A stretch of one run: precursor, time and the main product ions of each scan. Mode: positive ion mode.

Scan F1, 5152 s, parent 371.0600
strong (>30%): 195.038
medium (5-30%): 116.969 268.953 311.000 329.011 371.058
weak (<5%): 353.047

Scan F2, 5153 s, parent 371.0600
strong (>30%): 329.002 355.098
medium (5-30%): 128.998 147.043 194.997 241.168 259.198 294.996 310.954 353.114

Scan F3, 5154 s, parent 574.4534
strong (>30%): 128.076 447.499 556.486 557.571
medium (5-30%): 255.101 283.346 292.794 416.127 433.093 434.118 444.375 459.440 461.404 487.524 497.310 515.417 530.328 558.359

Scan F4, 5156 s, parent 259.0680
strong (>30%): 227.237 241.160
medium (5-30%): 81.084 111.121 123.117 128.119 146.944 156.987 163.125 175.109 195.217 213.171 215.265 215.971 217.135 231.047 242.112
weak (<5%): 88.028

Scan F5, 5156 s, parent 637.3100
strong (>30%): 525.185 581.248
medium (5-30%): 337.027 393.090 469.121 637.308

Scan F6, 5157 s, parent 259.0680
strong (>30%): 217.087 227.203 241.167
medium (5-30%): 77.041 105.033 129.096 149.171 156.890 163.077 175.093 199.152 200.996 202.084 203.037 215.110 216.263 229.101 231.193

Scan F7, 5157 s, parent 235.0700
strong (>30%): 157.001 193.022
medium (5-30%): 108.928 128.969 132.964 175.012 235.070
weak (<5%): 116.969

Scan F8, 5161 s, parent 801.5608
strong (>30%): 219.110
medium (5-30%): 203.081 559.544 728.545 783.898 784.666
weak (<5%): 545.739 560.331 766.077

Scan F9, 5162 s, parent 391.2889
strong (>30%): 148.978 279.135
medium (5-30%): 167.035 233.093 261.074 289.148 331.296 373.334 374.197
weak (<5%): 85.122 195.131

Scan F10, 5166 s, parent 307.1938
strong (>30%): 121.030 149.025
medium (5-30%): 104.138 213.057 247.036 295.934
weak (<5%): 99.891 178.987 185.093

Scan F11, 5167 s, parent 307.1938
strong (>30%): 149.014 167.059 289.172
medium (5-30%): 135.139 141.149 175.129 233.199 247.185 251.145 271.286 272.240 290.203
weak (<5%): 193.033 201.207 249.194 264.166

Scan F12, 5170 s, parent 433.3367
strong (>30%): 98.985 149.025
medium (5-30%): 208.955 210.952

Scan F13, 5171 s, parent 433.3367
strong (>30%): 127.094 141.088 275.117 289.150 293.229
medium (5-30%): 99.101 149.070 307.307 320.918 322.968 415.316 416.324
weak (<5%): 377.126

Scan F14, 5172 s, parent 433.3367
strong (>30%): 85.113 127.069 141.102 275.059 289.135
medium (5-30%): 99.118 148.947 293.184 307.174 320.924 322.955 415.270 416.372
weak (<5%): 167.058

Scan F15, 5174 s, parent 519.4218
strong (>30%): 241.208 283.270 501.425 502.390 503.258
medium (5-30%): 205.155 223.201 251.236 269.159 311.313 346.320 407.293 417.212 427.335 461.315 483.465 484.271 485.249

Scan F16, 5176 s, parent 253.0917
strong (>30%): 193.017 195.114 211.033 235.139
medium (5-30%): 123.070 137.114 151.134 175.082 177.016 179.213 193.848 197.141 217.246 221.160 235.987
weak (<5%): 153.189 225.204

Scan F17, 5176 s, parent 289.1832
strong (>30%): 172.973 174.916
medium (5-30%): 98.985 106.087 116.910 121.029 125.001 144.941 160.978 162.975 190.983 224.967 229.037 271.172
weak (<5%): 134.071 188.990

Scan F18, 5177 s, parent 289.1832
strong (>30%): 228.913 271.222
medium (5-30%): 107.043 191.146 219.218 223.262 226.095 230.018 233.133 245.175 247.176 261.273 272.125
weak (<5%): 133.057 201.098 205.009 224.949 227.121

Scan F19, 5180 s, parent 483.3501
strong (>30%): 329.292 423.329 465.480 466.513
medium (5-30%): 227.242 297.307 343.398 387.967 398.270 424.378 425.332 437.155 439.701 440.727 447.469 451.251 467.148 473.894

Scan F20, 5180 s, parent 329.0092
strong (>30%): 98.985 195.038 268.266
medium (5-30%): 116.969 174.994 268.952

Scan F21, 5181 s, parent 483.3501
strong (>30%): 465.430 466.410
medium (5-30%): 133.076 227.115 293.088 311.136 329.285 343.267 366.167 401.034 409.447 423.339 424.329 425.423 427.295 440.417 448.225 467.273

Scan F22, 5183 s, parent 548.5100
strong (>30%): 475.564 530.484 531.527
medium (5-30%): 269.150 312.313 339.388 408.254 418.285 446.412 474.917 476.907 488.293 489.136 490.372 516.692 520.614 532.560 540.011

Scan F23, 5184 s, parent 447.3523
strong (>30%): 141.123 289.110 307.178
medium (5-30%): 85.067 99.108 148.950

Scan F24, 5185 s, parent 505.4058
strong (>30%): 487.436 488.414 497.281
medium (5-30%): 153.182 191.233 235.217 253.306 263.168 282.166 283.168 333.292 354.243 355.057 358.999 361.273 445.504 447.210 448.351

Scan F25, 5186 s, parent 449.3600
strong (>30%): 85.095 141.128 142.099 289.181 290.193 291.192 308.179 309.258
medium (5-30%): 100.105 143.169 149.041 149.849 287.913 307.244 389.202 431.339 432.377 440.722

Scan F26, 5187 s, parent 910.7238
strong (>30%): 416.025 438.316 447.454 579.540 607.730 608.708 636.630 637.661 658.606 784.651 833.878 846.805 880.900 893.106
medium (5-30%): 255.099 655.613 679.650 838.624

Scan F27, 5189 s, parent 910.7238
strong (>30%): 609.703 698.036 852.608 892.945
medium (5-30%): 283.340 448.503 537.915 591.450 608.657 626.794 640.874 641.811 656.748 678.496 724.416 817.787 822.640 841.271

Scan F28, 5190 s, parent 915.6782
strong (>30%): 527.442 555.674 580.541 611.396 617.451 635.631 645.615 679.539 714.791 721.699 771.367 830.738 855.925 873.350 879.641 898.029
medium (5-30%): 731.629 841.532

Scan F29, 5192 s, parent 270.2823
strong (>30%): 158.076 252.179
medium (5-30%): 210.178 228.108 253.196
weak (<5%): 226.091 234.226

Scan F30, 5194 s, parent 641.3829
strong (>30%): 195.024 283.335 622.766 623.654 624.462
medium (5-30%): 441.385 453.782 480.747 489.408 528.392 549.396 581.489 582.406 585.529 590.547 598.548 605.505 607.810

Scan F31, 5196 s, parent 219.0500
strong (>30%): 140.949 201.112
medium (5-30%): 111.126 121.119 146.016 159.080 163.184 177.200 178.106 183.052 202.013
weak (<5%): 123.161 135.042 147.831

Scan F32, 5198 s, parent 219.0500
strong (>30%): 140.986
medium (5-30%): 105.137 145.115 159.043 163.206 178.134 191.246 201.143
weak (<5%): 85.086 153.122 173.003

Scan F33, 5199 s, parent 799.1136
strong (>30%): 523.500 524.614 525.585 538.613 539.642 543.564 547.499 553.560 626.473 711.658 714.415 738.764 739.735 764.894 780.190 780.966 781.701 782.793

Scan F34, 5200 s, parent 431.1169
strong (>30%): 98.985 413.081
medium (5-30%): 208.955 210.952 311.298 316.929 361.029

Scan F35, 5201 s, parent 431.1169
strong (>30%): 237.062 318.946 320.913 413.297
medium (5-30%): 209.034 311.311 321.987 343.019 371.171 375.324 414.286
weak (<5%): 125.161 210.958 341.079 342.167

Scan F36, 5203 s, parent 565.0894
strong (>30%): 371.064 509.213 547.451 548.318
medium (5-30%): 235.230 239.232 271.112 327.325 335.187 503.611 505.265 506.755 514.350 545.084 546.552
weak (<5%): 267.226 413.042 480.513

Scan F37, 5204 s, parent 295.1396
strong (>30%): 277.123
medium (5-30%): 149.177 165.112 179.118 193.198 235.246 237.127 239.201 241.255 249.259 253.116 259.224 263.263 278.244
weak (<5%): 183.131 262.166

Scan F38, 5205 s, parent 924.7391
strong (>30%): 839.804 862.936 906.987 907.785
medium (5-30%): 538.608 592.558 613.359 642.646 698.701 711.054 726.289 768.473 831.420 836.858 888.999 890.575 899.263 916.317

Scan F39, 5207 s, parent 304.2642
strong (>30%): 304.264
weak (<5%): 118.985 135.863 212.230 220.042 232.042 237.895 268.267 286.213

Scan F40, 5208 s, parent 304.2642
strong (>30%): 247.159 269.174 286.286 287.110
medium (5-30%): 187.093 192.118 196.101 205.042 216.231 243.304 244.038 245.146 258.185 261.164 261.959 263.099 268.254 277.067

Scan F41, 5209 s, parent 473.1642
strong (>30%): 195.038 237.085
medium (5-30%): 116.969 148.008 153.186 248.288 257.135 325.049 332.263 407.955
weak (<5%): 90.907 100.967 174.936

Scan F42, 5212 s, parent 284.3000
strong (>30%): 158.099 249.222 256.206 266.161 267.260
medium (5-30%): 126.963 142.171 172.211 224.041 226.111 238.227 242.262 248.239
weak (<5%): 115.055 171.189 193.158 209.239 223.024

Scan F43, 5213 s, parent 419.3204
strong (>30%): 127.057 275.119
medium (5-30%): 85.082 141.131 148.920 167.117 261.073 289.184 293.216 307.249 359.200 383.256 401.489 402.352
weak (<5%): 99.114 195.164 275.871

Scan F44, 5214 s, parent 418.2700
strong (>30%): 383.306 400.261 401.284
medium (5-30%): 135.058 136.992 165.049 166.051 182.070 237.120 251.139 305.139 323.171 328.034 330.188 341.408 358.231 362.397 376.266

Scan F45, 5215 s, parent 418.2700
strong (>30%): 165.055 358.347 362.123 382.333 400.399 401.281
medium (5-30%): 166.110 182.192 209.102 237.278 248.259 251.187 300.242 333.196 355.178 359.376 377.146 409.336

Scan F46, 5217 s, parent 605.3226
strong (>30%): 271.176 279.111 335.174 549.284
medium (5-30%): 215.192 223.048 240.973 243.220 297.106 399.234 493.260 545.316 547.429 586.981 587.653
weak (<5%): 159.107 353.186 550.222

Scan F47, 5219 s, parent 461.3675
strong (>30%): 85.112 99.099 141.049 155.100 289.220 303.247 307.142 321.138
medium (5-30%): 149.007 443.362
weak (<5%): 113.152 166.989 307.782

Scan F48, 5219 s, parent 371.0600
strong (>30%): 195.038
medium (5-30%): 116.969 268.953 311.000 329.011 371.058
weak (<5%): 353.047

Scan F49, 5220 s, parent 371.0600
strong (>30%): 328.986 355.086
medium (5-30%): 129.035 147.033 195.004 241.131 259.121 294.989 311.079 353.105

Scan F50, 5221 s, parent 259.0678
strong (>30%): 175.170 199.130 241.150
medium (5-30%): 111.053 147.145 163.157 183.109 189.121 195.934 199.986 203.171 213.031 217.053 227.184 242.016 245.216
weak (<5%): 137.138 218.005

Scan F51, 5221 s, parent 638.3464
strong (>30%): 582.252
medium (5-30%): 283.265 311.297 393.091 394.094 525.183 526.189 581.246

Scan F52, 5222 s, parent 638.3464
strong (>30%): 582.268
medium (5-30%): 581.388 620.646 621.522
weak (<5%): 311.344

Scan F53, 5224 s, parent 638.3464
strong (>30%): 582.286
medium (5-30%): 526.464 581.225 620.670 621.445
weak (<5%): 583.239

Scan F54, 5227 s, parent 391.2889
strong (>30%): 148.978 279.123
medium (5-30%): 166.994 233.160 260.984 373.350 374.162
weak (<5%): 195.170 331.283

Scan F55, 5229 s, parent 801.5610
strong (>30%): 219.118
medium (5-30%): 203.010 219.764 728.420 743.593 782.739 783.794 784.508
weak (<5%): 430.982

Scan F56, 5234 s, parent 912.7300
strong (>30%): 311.280 895.024
medium (5-30%): 427.493 477.910 564.535 594.477 644.778 660.272 771.265 797.759 808.890 811.012 812.616 853.728 854.447 866.659 879.915 910.981

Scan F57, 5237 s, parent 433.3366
strong (>30%): 98.985 149.025
medium (5-30%): 208.956 210.952

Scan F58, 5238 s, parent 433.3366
strong (>30%): 85.108 127.071 141.160 275.101 289.186
medium (5-30%): 99.097 149.044 293.141 307.167 321.028 323.019 415.302 416.339

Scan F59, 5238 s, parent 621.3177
strong (>30%): 215.145 223.054 271.208 279.117 433.158 453.127 509.190 621.316
medium (5-30%): 147.118 159.082 213.166 245.000 312.926 321.032 335.180 377.095 397.063 427.067

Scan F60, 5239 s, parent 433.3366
strong (>30%): 127.087 141.067 275.145 289.074 293.117
medium (5-30%): 99.133 148.951 307.161 320.922 322.927 415.298 416.333
weak (<5%): 210.989 345.248 377.199

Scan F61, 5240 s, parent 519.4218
strong (>30%): 501.419 502.580
medium (5-30%): 237.150 255.250 283.243 311.259 333.200 379.380 415.263 431.296 459.302 460.373 461.306 473.268 476.304 483.437 503.322 511.031

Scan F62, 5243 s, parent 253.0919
strong (>30%): 192.934 195.075 211.056 235.120
medium (5-30%): 151.023 169.086 174.993 177.036 189.102 197.142 207.194 209.222 217.188
weak (<5%): 135.127 191.147

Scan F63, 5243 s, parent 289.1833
strong (>30%): 172.973 174.916
medium (5-30%): 98.985 106.087 116.910 121.030 125.001 144.942 160.977 162.975 173.974 190.983 195.030 224.968 229.037 232.997

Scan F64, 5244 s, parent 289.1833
strong (>30%): 228.943 271.170
medium (5-30%): 106.085 107.097 134.975 145.158 149.122 166.103 179.206 189.127 204.226 225.037 227.055 230.033 258.815 261.080

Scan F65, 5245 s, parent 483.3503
strong (>30%): 329.212 465.344
medium (5-30%): 137.069 149.115 154.999 227.125 260.322 283.246 337.219 343.243 351.390 395.217 406.361 409.262 423.452 441.451 466.407 474.978

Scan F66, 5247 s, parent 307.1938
strong (>30%): 121.030 149.025 213.056
medium (5-30%): 289.196 289.292
weak (<5%): 175.855 196.243 287.982

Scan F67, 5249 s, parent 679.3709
strong (>30%): 661.489 662.541
medium (5-30%): 336.249 443.379 493.452 548.361 575.496 581.514 591.503 605.577 607.489 613.375 619.637 623.758 629.717 634.694 643.386 663.342

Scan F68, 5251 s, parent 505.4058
strong (>30%): 235.223 469.458 487.491 488.372 497.061 505.407
medium (5-30%): 209.186 225.164 227.252 253.231 283.294 291.302 413.328 417.443 431.411 445.344 446.463 455.468

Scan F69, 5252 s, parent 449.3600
strong (>30%): 85.068 99.128 141.136 142.162 289.223 290.205 291.236 308.225 309.223
medium (5-30%): 86.107 149.130 149.998 307.242 389.347 430.800 431.441 432.326

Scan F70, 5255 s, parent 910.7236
strong (>30%): 910.724
medium (5-30%): 330.064 373.268 548.475 658.345 659.308 779.285 852.628 863.616 892.836 893.691
weak (<5%): 449.410 525.510 581.517 590.559 609.573 635.648 878.544

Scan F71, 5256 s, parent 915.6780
strong (>30%): 255.314 369.218 411.079 469.310 504.552 579.587 610.420 669.600 690.617 753.107 811.811 834.138 857.960 859.747 879.327 888.294 898.052 899.289

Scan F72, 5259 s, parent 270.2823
strong (>30%): 158.068 252.103
medium (5-30%): 210.175 253.198
weak (<5%): 234.292 235.151

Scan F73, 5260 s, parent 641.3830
strong (>30%): 194.937 283.304 581.542 623.610 624.488
medium (5-30%): 335.383 359.202 361.131 385.352 387.339 405.424 473.163 511.280 567.463 585.436 607.440 622.625 625.287

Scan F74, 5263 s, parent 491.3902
strong (>30%): 473.314
medium (5-30%): 239.119 253.134 255.127 265.333 285.161 363.058 391.091 403.358 431.348 433.668 434.431 435.205 441.532 449.910 453.101 455.081 474.104

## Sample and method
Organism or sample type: Mus musculus
Mass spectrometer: LTQ Orbitrap Velos
Preparation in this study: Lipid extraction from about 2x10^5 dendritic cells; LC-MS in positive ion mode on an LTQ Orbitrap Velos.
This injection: time: 8 h; material: dendritic cells; treatment: West Nile virus wild type (WNV-NY); method: lipidomics, positive mode, LTQ Orbitrap Velos
Study: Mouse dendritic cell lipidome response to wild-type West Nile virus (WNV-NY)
